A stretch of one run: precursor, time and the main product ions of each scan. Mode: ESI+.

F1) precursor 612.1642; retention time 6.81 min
m/z | rel_int
----- | -----
281.0507 | 100
73.0468 | 46
207.0326 | 44
266.9994 | 37
355.0695 | 29
223.0643 | 18
224.0639 | 7
115.0020 | 6
265.0210 | 5
218.0675 | 4
356.0680 | 4
187.1874 | 3

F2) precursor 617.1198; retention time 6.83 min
m/z | rel_int
----- | -----
617.1202 | 100
209.0287 | 34
186.2226 | 23
43.0529 | 21
344.0125 | 20
572.4715 | 17
532.2368 | 15
165.0913 | 10
218.9543 | 6
225.0602 | 6
223.0641 | 6
615.2163 | 5
344.0806 | 2
209.0680 | 2
225.0812 | 1
209.0993 | 1

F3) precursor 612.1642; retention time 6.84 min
m/z | rel_int
----- | -----
355.0694 | 100
297.0829 | 69
281.0505 | 35
371.0995 | 34
595.1383 | 26
299.0627 | 16
223.0636 | 16
373.0832 | 16
612.1608 | 14
551.3812 | 5
356.0218 | 3
298.0843 | 3

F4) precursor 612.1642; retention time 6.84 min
m/z | rel_int
----- | -----
281.0525 | 100
73.0472 | 76
207.0317 | 74
223.0641 | 46
266.9976 | 27
208.0313 | 13
147.0637 | 12
355.0690 | 11
283.0267 | 8
73.0791 | 4
93.0689 | 4
45.0137 | 4
281.9268 | 4

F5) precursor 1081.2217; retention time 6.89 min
m/z | rel_int
----- | -----
1081.2219 | 100
357.0678 | 10
343.0161 | 4
639.0891 | 4
642.0899 | 4
511.3790 | 3
268.9954 | 3
491.0516 | 2
565.0721 | 2
1075.1895 | 1
109.9502 | 1
257.2571 | 1
462.9415 | 1
403.2725 | 1
78.9654 | 1
867.5478 | 1
1074.0784 | 1
765.0859 | 1

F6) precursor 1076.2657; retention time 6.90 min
m/z | rel_int
----- | -----
1076.2686 | 100
1023.2153 | 87
785.1288 | 28
727.1338 | 21
653.1218 | 21
711.1126 | 21
371.1010 | 19
429.0851 | 16
1024.2161 | 16
400.9788 | 15
445.1194 | 13
729.1413 | 9
1024.0751 | 8
1026.0077 | 7
563.0687 | 7
1007.1644 | 7
801.1550 | 7
579.0971 | 6

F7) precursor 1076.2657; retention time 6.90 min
m/z | rel_int
----- | -----
371.1035 | 100
429.0882 | 55
355.0666 | 54
563.0750 | 52
1007.1722 | 34
653.1187 | 29
415.0359 | 28
223.0604 | 28
1023.2050 | 23
445.1203 | 23
801.1541 | 21
786.1246 | 21
637.0859 | 19
356.0684 | 18
577.1190 | 18
727.1271 | 16
221.0855 | 15
1041.7096 | 12

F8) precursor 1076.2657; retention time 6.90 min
m/z | rel_int
----- | -----
355.0679 | 100
371.0995 | 91
475.0010 | 77
221.0818 | 59
281.0489 | 55
476.0048 | 49
341.0171 | 41
73.0472 | 40
429.0872 | 39
415.0360 | 33
489.0555 | 32
149.0446 | 32
563.0709 | 31
266.9993 | 27
295.0992 | 27
223.0645 | 25
147.0644 | 22
400.9842 | 19

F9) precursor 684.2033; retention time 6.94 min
m/z | rel_int
----- | -----
429.0885 | 100
684.2024 | 47
355.0681 | 26
281.0524 | 18
341.0169 | 12
356.0694 | 11
430.0891 | 10
295.1013 | 9
475.0003 | 7
157.1213 | 7
73.0465 | 7
191.0027 | 6
221.0833 | 4
267.0010 | 4
342.0170 | 3

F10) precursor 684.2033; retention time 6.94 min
m/z | rel_int
----- | -----
341.0179 | 100
73.0467 | 96
207.0323 | 30
221.0845 | 28
400.9830 | 19
355.0713 | 17
281.0524 | 17
147.0650 | 16
266.9996 | 13
222.0843 | 10
268.9772 | 7
324.9877 | 7
379.2454 | 4
187.2247 | 4

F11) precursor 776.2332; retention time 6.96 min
m/z | rel_int
----- | -----
355.0703 | 100
266.9993 | 79
341.0195 | 71
281.0500 | 52
73.0463 | 47
223.0630 | 37
147.0644 | 30
207.0316 | 29
429.0888 | 15
326.9634 | 14
324.9883 | 10
356.0756 | 8
221.0821 | 8
224.0661 | 8
149.0436 | 5
355.4201 | 3

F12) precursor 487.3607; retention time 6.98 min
m/z | rel_int
----- | -----
487.3617 | 100
45.0326 | 10
306.1576 | 7
484.5163 | 2

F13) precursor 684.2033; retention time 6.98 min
m/z | rel_int
----- | -----
429.0893 | 100
684.2009 | 84
355.0702 | 66
221.0853 | 39
341.0172 | 38
281.0478 | 17
430.0842 | 15
73.0458 | 9
295.1026 | 9
147.0636 | 5
207.0334 | 4
266.9983 | 4
429.2076 | 4
429.1643 | 3
489.0571 | 3

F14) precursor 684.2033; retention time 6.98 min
m/z | rel_int
----- | -----
341.0173 | 100
73.0468 | 100
266.9986 | 48
355.0722 | 38
324.9867 | 20
400.9855 | 19
147.0640 | 19
207.0328 | 18
281.0515 | 17
221.0827 | 9
342.0185 | 8
223.0623 | 8
148.0691 | 7
341.7000 | 4
398.7801 | 3

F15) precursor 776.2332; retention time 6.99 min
m/z | rel_int
----- | -----
776.2319 | 100
371.1007 | 95
741.1982 | 37
445.1200 | 27
503.1064 | 25
519.1400 | 21
281.0502 | 16
355.0674 | 15
223.0636 | 14
372.1043 | 12
389.1140 | 10
389.0954 | 8
446.1213 | 7
266.9997 | 7
429.0914 | 7
341.0115 | 6
376.1192 | 5
725.1686 | 5

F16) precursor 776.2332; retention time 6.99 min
m/z | rel_int
----- | -----
371.1020 | 100
355.0712 | 65
429.0893 | 53
445.1212 | 43
297.0823 | 29
503.1085 | 22
281.0511 | 16
149.0440 | 14
519.1412 | 11
223.0635 | 7
341.0154 | 7
776.2286 | 5
221.0824 | 5
372.1026 | 4
45.0139 | 4
73.0472 | 4
415.0387 | 4
495.2993 | 3

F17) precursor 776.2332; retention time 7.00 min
m/z | rel_int
----- | -----
355.0696 | 100
73.0462 | 42
341.0179 | 37
281.0530 | 34
267.0000 | 34
223.0650 | 21
147.0641 | 15
207.0324 | 13
178.9655 | 9
81.0684 | 9
297.0821 | 8
221.0819 | 7
339.0359 | 6
149.0443 | 6
415.0375 | 5
282.0467 | 5
267.9968 | 5
471.2451 | 4

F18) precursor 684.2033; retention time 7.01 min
m/z | rel_int
----- | -----
429.0887 | 100
684.2038 | 45
341.0181 | 40
355.0702 | 33
281.0536 | 18
221.0844 | 18
430.0891 | 13
147.0650 | 8
295.1028 | 7
400.9837 | 7
73.0463 | 6
266.9995 | 6
342.0163 | 5
489.0554 | 5
475.0058 | 5
207.0305 | 5
563.0730 | 5

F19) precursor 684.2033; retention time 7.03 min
m/z | rel_int
----- | -----
429.0884 | 100
355.0697 | 40
684.2021 | 40
341.0182 | 37
221.0851 | 14
295.1009 | 11
281.0515 | 10
489.0528 | 6
207.0320 | 6
223.0609 | 5
430.0861 | 5
400.9843 | 5
266.9966 | 4

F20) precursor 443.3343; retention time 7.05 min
m/z | rel_int
----- | -----
443.3354 | 100
261.1294 | 30
397.2920 | 20
397.3230 | 6

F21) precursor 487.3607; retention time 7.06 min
m/z | rel_int
----- | -----
487.3624 | 100
348.1885 | 5
303.8333 | 3

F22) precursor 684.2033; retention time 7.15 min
m/z | rel_int
----- | -----
429.0922 | 100
684.2044 | 73
355.0699 | 58
341.0174 | 48
281.0520 | 20
295.1037 | 17
119.0850 | 17
221.0859 | 16
207.0314 | 15
430.0884 | 15
445.1248 | 9
157.1200 | 6
248.1382 | 5
489.0536 | 5
341.9437 | 5
429.3583 | 4
475.0057 | 4
429.1842 | 4

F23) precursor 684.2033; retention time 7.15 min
m/z | rel_int
----- | -----
73.0469 | 100
341.0188 | 75
281.0510 | 71
147.0659 | 67
221.0833 | 57
355.0689 | 41
266.9987 | 37
207.0316 | 31
342.0215 | 18
127.0232 | 17
119.0876 | 15
265.8796 | 12
55.0540 | 12
325.9812 | 11
223.0610 | 9
340.9912 | 8
486.1116 | 8
205.0493 | 7

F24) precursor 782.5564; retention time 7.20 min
m/z | rel_int
----- | -----
102.0914 | 100
782.5578 | 73
60.0443 | 52
101.0710 | 8

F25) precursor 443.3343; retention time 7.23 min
m/z | rel_int
----- | -----
443.3367 | 100
422.4183 | 7
441.4272 | 6
56.9174 | 4

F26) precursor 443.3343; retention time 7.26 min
m/z | rel_int
----- | -----
443.3365 | 100
399.2651 | 25
45.0323 | 20
261.1272 | 16
303.1403 | 8
399.3256 | 2
261.1592 | 1

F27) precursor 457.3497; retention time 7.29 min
m/z | rel_int
----- | -----
457.3526 | 100
415.4369 | 12

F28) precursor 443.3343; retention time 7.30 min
m/z | rel_int
----- | -----
443.3372 | 100
261.1313 | 54
261.1736 | 6
45.0364 | 4
261.2148 | 3

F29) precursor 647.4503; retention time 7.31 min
m/z | rel_int
----- | -----
647.4476 | 100
323.2168 | 90
325.2382 | 58
95.0862 | 32
67.0527 | 32
251.2037 | 32
309.2048 | 26
379.2419 | 20
69.0686 | 19
324.2202 | 17
560.4378 | 16
41.0365 | 10
269.2119 | 10
69.0790 | 7
642.1213 | 7
149.1306 | 6
498.0156 | 6
325.8224 | 5

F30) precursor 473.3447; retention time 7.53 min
m/z | rel_int
----- | -----
473.3423 | 100
473.3086 | 18
473.7995 | 1
473.4778 | 1

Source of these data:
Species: Thapsia garganica
Preparation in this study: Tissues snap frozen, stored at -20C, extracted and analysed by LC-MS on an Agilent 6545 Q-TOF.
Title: Thapsia Chemical Defense
Tags: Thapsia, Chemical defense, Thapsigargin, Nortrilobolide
